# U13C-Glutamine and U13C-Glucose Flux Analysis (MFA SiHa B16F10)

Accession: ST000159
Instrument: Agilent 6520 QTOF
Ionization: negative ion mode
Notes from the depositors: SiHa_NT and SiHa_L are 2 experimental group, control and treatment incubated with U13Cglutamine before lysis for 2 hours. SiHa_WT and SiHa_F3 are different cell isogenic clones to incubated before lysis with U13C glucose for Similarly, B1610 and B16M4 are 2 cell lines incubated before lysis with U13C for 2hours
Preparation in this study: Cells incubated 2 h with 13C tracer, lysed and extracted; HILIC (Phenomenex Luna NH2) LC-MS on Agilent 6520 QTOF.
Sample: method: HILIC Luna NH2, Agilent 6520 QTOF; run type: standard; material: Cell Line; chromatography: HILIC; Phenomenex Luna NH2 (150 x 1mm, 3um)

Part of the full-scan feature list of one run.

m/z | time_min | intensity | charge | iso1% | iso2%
407.155 | 29.15 | 9.2e2 | - | - | -
193.055 | 29.16 | 1.5e3 | - | - | -
434.971 | 29.16 | 1.3e3 | - | - | -
433.289 | 29.16 | 1.1e3 | - | - | -
228.203 | 29.16 | 7.8e2 | - | - | -
289.059 | 29.18 | 1.9e3 | - | - | -
356.993 | 29.18 | 1.2e3 | - | - | -
536.806 | 29.20 | 1.3e3 | - | - | -
268.151 | 29.20 | 1.1e3 | - | - | -
473.288 | 29.20 | 9.5e2 | - | - | -
458.831 | 29.20 | 9.3e2 | - | - | -
447.272 | 29.21 | 1.1e3 | - | - | -
196.902 | 29.21 | 1.0e3 | - | - | -
134.974 | 29.21 | 8.9e2 | - | - | -
263.103 | 29.21 | 8.4e2 | - | - | -
514.942 | 29.21 | 8.0e2 | - | - | -
334.145 | 29.23 | 1.0e3 | - | - | -
293.175 | 29.23 | 9.3e2 | - | - | -
98.953 | 29.25 | 8.2e2 | - | - | -
194.905 | 29.26 | 1.7e3 | - | - | -
356.997 | 29.26 | 1.3e3 | - | - | -
277.118 | 29.26 | 9.6e2 | - | - | -
519.098 | 29.26 | 9.1e2 | - | - | -
674.251 | 29.26 | 7.7e2 | - | - | -
208.070 | 29.28 | 1.9e3 | - | - | -
364.889 | 29.28 | 1.4e3 | - | - | -
334.141 | 29.28 | 1.0e3 | - | - | -
277.123 | 29.30 | 9.3e2 | - | - | -
366.883 | 29.30 | 8.3e2 | - | - | -
442.130 | 29.30 | 7.7e2 | - | - | -
247.045 | 29.31 | 1.7e3 | - | - | -
120.037 | 29.33 | 1.4e3 | - | - | -
673.253 | 29.33 | 1.4e3 | - | - | -
287.910 | 29.33 | 9.5e2 | - | - | -
209.070 | 29.33 | 8.2e2 | - | - | -
461.284 | 29.33 | 7.7e2 | - | - | -
286.101 | 29.33 | 7.6e2 | - | - | -
465.123 | 29.35 | 1.7e3 | - | - | -
465.169 | 29.35 | 1.6e3 | - | - | -
361.189 | 29.35 | 1.2e3 | - | - | -
407.265 | 29.35 | 1.0e3 | - | - | -
176.926 | 29.36 | 9.5e2 | - | - | -
345.006 | 29.36 | 7.9e2 | - | - | -
494.958 | 29.38 | 9.7e2 | - | - | -
443.131 | 29.38 | 8.7e2 | - | - | -
312.984 | 29.38 | 8.5e2 | - | - | -
518.847 | 29.38 | 8.5e2 | - | - | -
265.294 | 29.38 | 8.2e2 | - | - | -
268.153 | 29.40 | 8.4e2 | - | - | -
361.193 | 29.41 | 1.0e3 | - | - | -
312.899 | 29.41 | 8.9e2 | - | - | -
141.015 | 29.41 | 8.7e2 | - | - | -
514.947 | 29.43 | 1.0e3 | - | - | -
330.984 | 29.43 | 8.0e2 | - | - | -
404.228 | 29.43 | 8.0e2 | - | - | -
536.806 | 29.45 | 1.3e3 | - | - | -
291.099 | 29.45 | 9.4e2 | - | - | -
194.904 | 29.46 | 1.6e3 | - | - | -
311.901 | 29.48 | 9.1e2 | - | - | -
334.146 | 29.48 | 8.8e2 | - | - | -
196.906 | 29.50 | 9.0e2 | - | - | -
202.054 | 29.50 | 8.9e2 | - | - | -
691.975 | 29.50 | 8.7e2 | - | - | -
279.163 | 29.50 | 8.3e2 | - | - | -
325.026 | 29.51 | 1.3e3 | - | - | -
413.822 | 29.53 | 8.0e2 | - | - | -
535.808 | 29.55 | 1.7e3 | - | - | -
326.028 | 29.55 | 1.1e3 | - | - | -
253.021 | 29.56 | 1.6e3 | - | - | -
432.266 | 29.58 | 1.1e3 | - | - | -
209.067 | 29.58 | 9.1e2 | - | - | -
533.811 | 29.60 | 1.1e3 | - | - | -
261.058 | 29.60 | 8.7e2 | - | - | -
233.046 | 29.61 | 2.0e3 | - | - | -
257.925 | 29.61 | 8.1e2 | - | - | -
455.839 | 29.61 | 8.0e2 | - | - | -
358.878 | 29.61 | 7.6e2 | - | - | -
247.046 | 29.63 | 2.0e3 | - | - | -
465.148 | 29.63 | 1.6e3 | - | - | -
259.920 | 29.63 | 8.0e2 | - | - | -
150.934 | 29.65 | 1.1e3 | - | - | -
334.143 | 29.66 | 9.9e2 | - | - | -
407.157 | 29.66 | 8.8e2 | - | - | -
447.271 | 29.68 | 1.1e3 | - | - | -
367.242 | 29.70 | 1.1e3 | - | - | -
261.128 | 29.70 | 9.1e2 | - | - | -
285.049 | 29.71 | 1.6e3 | - | - | -
517.093 | 29.71 | 1.2e3 | - | - | -
442.134 | 29.71 | 9.9e2 | - | - | -
312.988 | 29.71 | 9.5e2 | - | - | -
330.982 | 29.71 | 9.3e2 | - | - | -
432.264 | 29.71 | 8.6e2 | - | - | -
475.298 | 29.73 | 8.4e2 | - | - | -
327.028 | 29.73 | 7.6e2 | - | - | -
138.936 | 29.73 | 7.6e2 | - | - | -
194.930 | 29.75 | 1.9e3 | - | - | -
195.038 | 29.75 | 1.4e3 | - | - | -
356.994 | 29.75 | 1.3e3 | - | - | -
152.930 | 29.75 | 8.8e2 | - | - | -
265.001 | 29.76 | 1.1e3 | - | - | -
